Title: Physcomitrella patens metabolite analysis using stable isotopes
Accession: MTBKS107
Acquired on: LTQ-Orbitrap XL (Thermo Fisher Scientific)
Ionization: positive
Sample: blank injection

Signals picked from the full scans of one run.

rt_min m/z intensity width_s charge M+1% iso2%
4.95 152.036 6.4e3 35 - - -
4.95 183.998 4.9e3 29 - - -
4.95 182.962 4.7e3 13 - - -
4.98 255.999 4.0e4 140 - - -
4.98 578.350 8.0e3 25 - - -
4.98 445.120 5.0e3 23 - - -
4.98 317.974 4.9e3 15 - - -
4.98 475.330 4.9e3 17 - - -
5.01 221.944 3.5e4 92 - - -
5.01 172.956 9.6e3 35 - - -
5.01 146.032 7.2e3 120 - - -
5.01 578.577 7.1e3 15 - - -
5.01 145.024 4.7e3 19 - - -
5.04 250.051 2.8e4 183 - - -
5.04 219.948 2.5e4 57 - - -
5.04 222.961 2.5e4 75 - - -
5.04 144.024 1.7e4 48 - - -
5.04 578.728 9.1e3 29 - - -
5.04 578.628 7.9e3 9 - - -
5.04 283.919 7.9e3 37 - - -
5.04 158.957 7.6e3 30 - - -
5.04 361.984 7.0e3 57 - - -
5.04 250.956 6.8e3 25 - - -
5.04 257.038 4.9e3 51 - - -
5.04 381.923 4.8e3 19 - - -
5.07 237.988 5.9e4 52 - - -
5.07 194.042 4.6e4 171 - - -
5.07 120.024 3.4e4 80 - - -
5.07 684.255 1.6e4 7 - - -
5.07 269.030 1.3e4 71 - - -
5.07 245.948 1.3e4 100 - - -
5.07 561.107 1.2e4 134 - - -
5.07 141.952 1.2e4 19 - - -
5.07 202.951 9.3e3 18 - - -
5.07 209.993 8.4e3 69 - - -
5.07 242.986 5.5e3 15 - - -
5.07 308.109 5.0e3 64 - - -
5.07 148.055 4.6e3 44 - - -
5.10 196.962 2.8e4 68 - - -
5.10 263.987 1.9e4 50 - - -
5.10 259.894 6.4e3 38 - - -
5.10 100.510 5.4e3 13 - - -
5.10 307.923 5.1e3 24 - - -
5.14 147.034 1.1e4 28 - - -
5.14 148.035 7.5e3 11 - - -
5.14 136.035 6.4e3 41 - - -
5.14 193.143 6.1e3 39 - - -
5.17 137.522 5.0e4 81 - - -
5.17 143.046 9.4e3 52 - - -
5.17 578.598 9.2e3 24 - - -
5.17 178.035 6.6e3 32 - - -
5.17 169.965 5.4e3 20 - - -
5.20 264.946 2.2e4 83 - - -
5.20 199.975 1.7e4 13 - - -
5.20 182.981 1.5e4 62 - - -
5.20 141.961 1.2e4 18 - - -
5.20 171.037 1.1e4 22 - - -
5.20 578.702 8.4e3 13 - - -
5.20 249.943 8.2e3 42 - - -
5.20 261.959 8.1e3 93 - - -
5.20 145.042 7.1e3 32 - - -
5.20 159.526 6.1e3 38 - - -
5.23 306.059 1.2e4 94 - - -
5.23 238.947 1.0e4 40 - - -
5.23 141.516 9.7e3 38 - - -
5.23 351.839 6.2e3 48 - - -
5.26 151.998 1.8e4 30 - - -
5.26 147.076 1.5e4 9 - - -
5.26 209.983 1.2e4 78 - - -
5.26 172.153 1.0e4 183 - - -
5.26 202.011 7.8e3 30 - - -
5.26 578.454 7.5e3 16 - - -
5.26 326.065 6.7e3 149 - - -
5.26 102.540 6.3e3 28 - - -
5.26 135.998 6.1e3 33 - - -
5.26 188.066 5.9e3 18 - - -
5.26 325.979 5.8e3 72 - - -
5.26 231.995 5.2e3 20 - - -
5.26 437.863 4.8e3 16 - - -
5.26 174.993 4.8e3 14 - - -
5.29 150.521 2.8e4 104 - - -
5.29 110.522 2.4e4 14 - - -
5.29 578.688 8.7e3 12 - - -
5.29 233.009 7.4e3 67 - - -
5.29 382.911 7.1e3 48 - - -
5.29 279.973 6.8e3 98 - - -
5.29 538.150 4.8e3 16 - - -
5.32 111.520 2.6e4 29 - - -
5.32 209.076 1.4e4 24 - - -
5.32 151.519 1.0e4 19 - - -
5.32 189.469 6.7e3 14 - - -
5.32 400.921 6.2e3 33 - - -
5.32 318.907 6.0e3 28 - - -
5.32 250.956 5.1e3 14 - - -
5.35 118.042 3.8e4 28 - - -
5.35 153.982 2.2e4 102 - - -
5.35 173.027 1.2e4 25 - - -
5.35 230.983 1.1e4 32 - - -
5.35 179.970 8.3e3 22 - - -
5.35 111.968 7.7e3 80 - - -
